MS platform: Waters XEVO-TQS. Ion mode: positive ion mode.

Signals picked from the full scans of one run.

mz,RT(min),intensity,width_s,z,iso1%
812.544,8.79,1.3e8,16,-,-
812.608,8.79,1.3e8,14,-,-
812.736,8.79,1.3e8,14,-,-
812.672,8.79,1.3e8,14,-,-
784.824,8.79,1.3e8,141,-,-
784.760,8.79,1.3e8,143,-,-
809.599,8.82,1.3e8,43,-,-
809.663,8.82,1.3e8,41,-,-
809.727,8.82,1.3e8,39,-,-
809.791,8.82,1.3e8,39,-,-
784.888,8.82,1.3e8,141,-,-
784.952,8.82,1.3e8,141,-,-
785.016,8.82,1.3e8,141,-,-
785.144,8.82,1.3e8,141,-,-
785.080,8.82,1.3e8,141,-,-
785.208,8.82,1.3e8,141,-,-
759.985,8.85,1.3e8,177,-,-
760.049,8.85,1.3e8,175,-,-
760.113,8.85,1.3e8,175,-,-
760.689,8.85,1.3e8,163,-,-
760.753,8.85,1.3e8,163,-,-
760.817,8.85,1.3e8,161,-,-
760.881,8.85,1.3e8,157,-,-
759.921,8.85,1.3e8,173,-,-
760.945,8.85,1.3e8,155,-,-
761.009,8.85,1.3e8,155,-,-
761.073,8.85,1.3e8,155,-,-
761.137,8.85,1.3e8,155,-,-
761.201,8.85,1.3e8,155,-,-
761.265,8.85,1.3e8,153,-,-
761.329,8.85,1.3e8,153,-,-
761.393,8.85,1.3e8,59,-,-
761.457,8.85,1.3e8,53,-,-
761.522,8.85,1.3e8,51,-,-
761.585,8.85,1.3e8,51,-,-
759.409,8.89,1.3e8,190,-,-
759.473,8.89,1.3e8,190,-,-
759.537,8.89,1.3e8,188,-,-
759.857,8.89,1.3e8,175,-,-
761.778,8.89,1.3e8,39,-,-
761.842,8.89,1.3e8,37,-,-
761.906,8.89,1.3e8,37,-,-
761.970,8.89,1.3e8,37,-,-
762.034,8.89,1.3e8,37,-,-
762.098,8.89,1.3e8,37,-,-
762.162,8.89,1.3e8,37,-,-
762.226,8.89,1.3e8,37,-,-
762.290,8.89,1.3e8,37,-,-
761.714,8.89,1.3e8,41,-,-
761.649,8.89,1.3e8,51,-,-
757.936,8.89,1.3e8,184,-,-
786.297,8.89,1.3e8,131,-,-
786.361,8.89,1.3e8,131,-,-
786.425,8.89,1.3e8,128,-,-
786.489,8.89,1.3e8,128,-,-
786.104,8.89,1.3e8,131,-,-
786.169,8.89,1.3e8,133,-,-
786.233,8.89,1.3e8,131,-,-
786.553,8.89,1.3e8,128,-,-
786.617,8.89,1.3e8,128,-,-
786.681,8.89,1.3e8,126,-,-
759.601,8.92,1.3e8,184,-,-
759.665,8.92,1.3e8,181,-,-
759.729,8.92,1.3e8,179,-,-
759.793,8.92,1.3e8,177,-,-
762.354,8.92,1.3e8,37,-,-
762.418,8.92,1.3e8,35,-,-
762.482,8.92,1.3e8,35,-,-
762.610,8.92,1.3e8,33,-,-
757.872,8.92,1.3e8,173,-,-
732.201,8.92,1.3e8,22,-,-
732.265,8.92,1.3e8,29,-,-
732.329,8.92,1.3e8,29,-,-
732.393,8.92,1.3e8,29,-,-
732.457,8.92,1.3e8,29,-,-
732.521,8.92,1.3e8,29,-,-
732.585,8.92,1.3e8,29,-,-
732.649,8.92,1.3e8,20,-,-
734.057,8.92,1.3e8,33,-,-
734.250,8.92,1.3e8,33,-,-
734.506,8.92,1.3e8,33,-,-
786.040,8.92,1.3e8,131,-,-
786.745,8.92,1.3e8,120,-,-
734.121,8.96,1.3e8,33,-,-
734.186,8.96,1.3e8,33,-,-
734.313,8.96,1.3e8,33,-,-
734.378,8.96,1.3e8,33,-,-
785.400,8.96,1.3e8,139,-,-
785.272,8.96,1.3e8,141,-,-
734.442,8.99,1.3e8,33,-,-
786.809,8.99,1.3e8,114,-,-
762.546,9.02,1.3e8,35,-,-
734.634,9.06,1.3e8,33,-,-
785.977,9.06,1.3e8,128,-,-
787.001,9.06,1.3e8,110,-,-
787.065,9.06,1.3e8,106,-,-
787.129,9.06,1.3e8,114,-,-
787.193,9.06,1.3e8,110,-,-
787.257,9.06,1.3e8,106,-,-
787.513,9.06,1.3e8,102,-,-
787.449,9.06,1.3e8,43,-,-
787.385,9.06,1.3e8,104,-,-
787.321,9.06,1.3e8,106,-,-
786.873,9.06,1.3e8,112,-,-
786.937,9.06,1.3e8,112,-,-
734.506,9.09,1.3e8,33,-,-
787.705,9.09,1.3e8,39,-,-
787.641,9.09,1.3e8,39,-,-
787.577,9.09,1.3e8,96,-,-
787.769,9.09,1.3e8,39,-,-
785.336,9.09,1.3e8,139,-,-
785.272,9.09,1.3e8,141,-,-
787.833,9.13,1.3e8,37,-,-
785.144,9.13,1.3e8,141,-,-
785.400,9.13,1.3e8,139,-,-
787.961,9.16,1.3e8,35,-,-
787.897,9.16,1.3e8,33,-,-
788.025,9.16,1.3e8,29,-,-
785.912,9.16,1.3e8,128,-,-
788.089,9.16,1.3e8,29,-,-
788.345,9.16,1.3e8,29,-,-
788.217,9.16,1.3e8,27,-,-
788.153,9.19,1.3e8,31,-,-
788.409,9.19,1.3e8,27,-,-
788.473,9.19,1.3e8,27,-,-
788.281,9.19,1.3e8,27,-,-
780.599,9.23,1.3e8,29,-,-
780.663,9.23,1.3e8,27,-,-
780.215,9.23,1.3e8,29,-,-
780.279,9.23,1.3e8,29,-,-
780.343,9.23,1.3e8,29,-,-
780.407,9.23,1.3e8,29,-,-
780.471,9.23,1.3e8,29,-,-
780.535,9.23,1.3e8,29,-,-
788.537,9.23,1.3e8,27,-,-
762.418,9.26,1.3e8,35,-,-
764.146,9.26,1.3e8,90,-,-
764.210,9.26,1.3e8,92,-,-
764.274,9.26,1.3e8,90,-,-
764.338,9.26,1.3e8,92,-,-
764.466,9.26,1.3e8,90,-,-
734.378,9.26,1.3e8,33,-,-
734.570,9.26,1.3e8,33,-,-
734.698,9.26,1.3e8,33,-,-
788.729,9.26,1.3e8,22,-,-
788.665,9.26,1.3e8,24,-,-
788.601,9.26,1.3e8,24,-,-
785.848,9.26,1.3e8,124,-,-
763.954,9.30,1.3e8,18,-,-
764.018,9.30,1.3e8,86,-,-
764.082,9.30,1.3e8,88,-,-
770.292,9.30,1.3e8,8,-,-
765.299,9.30,1.3e8,14,-,-
765.363,9.30,1.3e8,14,-,-
765.427,9.30,1.3e8,14,-,-
765.491,9.30,1.3e8,14,-,-
765.555,9.30,1.3e8,14,-,-
765.619,9.30,1.3e8,14,-,-
765.939,9.30,1.3e8,14,-,-
766.003,9.30,1.3e8,14,-,-
766.067,9.30,1.3e8,14,-,-
766.131,9.30,1.3e8,14,-,-
766.195,9.30,1.3e8,14,-,-
765.235,9.30,1.3e8,14,-,-
764.402,9.30,1.3e8,92,-,-
764.530,9.30,1.3e8,90,-,-
764.594,9.30,1.3e8,88,-,-
764.658,9.30,1.3e8,27,-,-
764.722,9.30,1.3e8,18,-,-
764.850,9.30,1.3e8,16,-,-
764.914,9.30,1.3e8,16,-,-
764.978,9.30,1.3e8,16,-,-
765.042,9.30,1.3e8,14,-,-
765.106,9.30,1.3e8,14,-,-
765.170,9.30,1.3e8,16,-,-
764.786,9.30,1.3e8,16,-,-
768.500,9.30,1.3e8,20,-,-
768.563,9.30,1.3e8,18,-,-
768.627,9.30,1.3e8,18,-,-
768.692,9.30,1.3e8,18,-,-
768.756,9.30,1.3e8,16,-,-
768.820,9.30,1.3e8,16,-,-
768.884,9.30,1.3e8,16,-,-
768.948,9.30,1.3e8,16,-,-
769.012,9.30,1.3e8,16,-,-
769.076,9.30,1.3e8,16,-,-
769.140,9.30,1.3e8,16,-,-
769.204,9.30,1.3e8,16,-,-
769.268,9.30,1.3e8,16,-,-
769.332,9.30,1.3e8,16,-,-
769.396,9.30,1.3e8,16,-,-
769.460,9.30,1.3e8,16,-,-
769.524,9.30,1.3e8,16,-,-
769.588,9.30,1.3e8,14,-,-
769.652,9.30,1.3e8,14,-,-
770.100,9.30,1.3e8,12,-,-
770.164,9.30,1.3e8,10,-,-
768.435,9.30,1.3e8,20,-,-
768.371,9.30,1.3e8,22,-,-
766.259,9.30,1.3e8,14,-,-
766.323,9.30,1.3e8,14,-,-
766.387,9.30,1.3e8,14,-,-
766.515,9.30,1.3e8,14,-,-
766.579,9.30,1.3e8,14,-,-
766.643,9.30,1.3e8,14,-,-
766.707,9.30,1.3e8,14,-,-
766.771,9.30,1.3e8,12,-,-
767.923,9.30,1.3e8,16,-,-
767.987,9.30,1.3e8,16,-,-
768.051,9.30,1.3e8,18,-,-
768.115,9.30,1.3e8,18,-,-
768.179,9.30,1.3e8,18,-,-
768.243,9.30,1.3e8,18,-,-
627.209,9.33,1.3e8,12,-,-
769.716,9.33,1.3e8,14,-,-
769.780,9.33,1.3e8,12,-,-
769.844,9.33,1.3e8,10,-,-
769.908,9.33,1.3e8,12,-,-
769.972,9.33,1.3e8,12,-,-
770.036,9.33,1.3e8,10,-,-
767.859,9.33,1.3e8,12,-,-
628.041,9.33,1.3e8,10,-,-
628.105,9.33,1.3e8,10,-,-
627.145,9.33,1.3e8,12,-,-
627.273,9.33,1.3e8,12,-,-
627.081,9.33,1.3e8,10,-,-
627.337,9.33,1.3e8,12,-,-
627.017,9.33,1.3e8,10,-,-
626.953,9.33,1.3e8,8,-,-
627.401,9.33,1.3e8,12,-,-
627.465,9.33,1.3e8,12,-,-
627.529,9.33,1.3e8,12,-,-
627.593,9.33,1.3e8,12,-,-
627.657,9.33,1.3e8,12,-,-
627.721,9.33,1.3e8,12,-,-
627.785,9.33,1.3e8,10,-,-
627.849,9.33,1.3e8,10,-,-
627.913,9.33,1.3e8,10,-,-
627.977,9.33,1.3e8,12,-,-
628.169,9.33,1.3e8,8,-,-
628.233,9.33,1.3e8,8,-,-
628.617,9.33,1.3e8,8,-,-
784.824,9.33,1.3e8,141,-,-
785.080,9.33,1.3e8,141,-,-
144.760,9.40,1.3e8,20,-,-
144.696,9.40,1.3e8,20,-,-
144.632,9.40,1.3e8,20,-,-
144.568,9.40,1.3e8,16,-,-
144.504,9.40,1.3e8,8,-,-
144.824,9.40,1.3e8,20,-,-
146.937,9.40,1.3e8,8,-,-
146.873,9.40,1.3e8,8,-,-
146.745,9.40,1.3e8,8,-,-
147.130,9.40,1.3e8,8,-,-
145.144,9.40,1.3e8,20,-,-
145.080,9.40,1.3e8,20,-,-
145.016,9.40,1.3e8,20,-,-
144.952,9.40,1.3e8,20,-,-
144.888,9.40,1.3e8,22,-,-
145.272,9.40,1.3e8,16,-,-
